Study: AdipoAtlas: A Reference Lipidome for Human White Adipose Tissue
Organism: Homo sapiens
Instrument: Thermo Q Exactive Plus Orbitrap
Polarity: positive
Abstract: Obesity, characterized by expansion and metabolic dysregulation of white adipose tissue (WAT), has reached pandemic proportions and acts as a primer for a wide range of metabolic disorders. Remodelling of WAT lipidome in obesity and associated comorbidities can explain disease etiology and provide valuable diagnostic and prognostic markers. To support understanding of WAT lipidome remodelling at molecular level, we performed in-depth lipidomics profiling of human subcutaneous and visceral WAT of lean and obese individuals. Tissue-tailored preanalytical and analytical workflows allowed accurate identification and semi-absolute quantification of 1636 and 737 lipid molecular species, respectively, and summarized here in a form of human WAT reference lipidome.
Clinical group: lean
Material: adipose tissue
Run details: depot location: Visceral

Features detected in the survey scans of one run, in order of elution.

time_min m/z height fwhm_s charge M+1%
1.05 931.640 2.4e5 5 - -
1.06 474.335 1.3e6 12 - -
1.06 814.625 4.5e5 9 - -
1.06 437.791 4.4e5 11 - -
1.06 648.460 3.7e5 13 - -
1.06 545.300 3.4e5 8 - -
1.06 214.095 2.6e5 4 - -
1.06 374.290 2.3e5 4 - -
1.07 902.605 1.1e6 11 - -
1.07 743.565 6.8e5 8 - -
1.07 872.630 5.3e5 7 - -
1.07 432.325 3.6e5 8 - -
1.07 973.738 2.6e5 14 - -
1.07 758.581 2.6e5 6 - -
1.08 660.490 2.4e6 8 1 32
1.08 766.532 1.6e6 8 1 38
1.08 732.547 1.5e6 11 1 40
1.08 863.629 7.6e5 19 - -
1.08 300.192 7.1e5 4 - -
1.08 846.615 6.8e5 9 1 53
1.08 300.211 6.0e5 5 - -
1.08 288.254 5.7e5 7 - -
1.08 706.503 4.7e5 14 - -
1.08 634.445 4.7e5 8 - -
1.08 417.296 4.4e5 9 - -
1.08 285.179 4.4e5 10 - -
1.08 462.343 3.6e5 16 - -
1.08 204.113 3.5e5 11 - -
1.08 246.117 2.9e5 10 - -
1.08 589.327 2.6e5 10 - -
1.08 875.577 1.4e6 12 1 27
1.08 411.223 1.2e6 17 - -
1.08 746.562 1.1e6 10 1 39
1.08 819.587 8.1e5 8 - -
1.08 461.322 7.6e5 11 - -
1.08 402.234 7.3e5 17 - -
1.08 764.543 7.1e5 9 - -
1.08 418.309 7.0e5 8 - -
1.08 788.609 5.5e5 7 1 48
1.08 509.858 5.4e5 13 - -
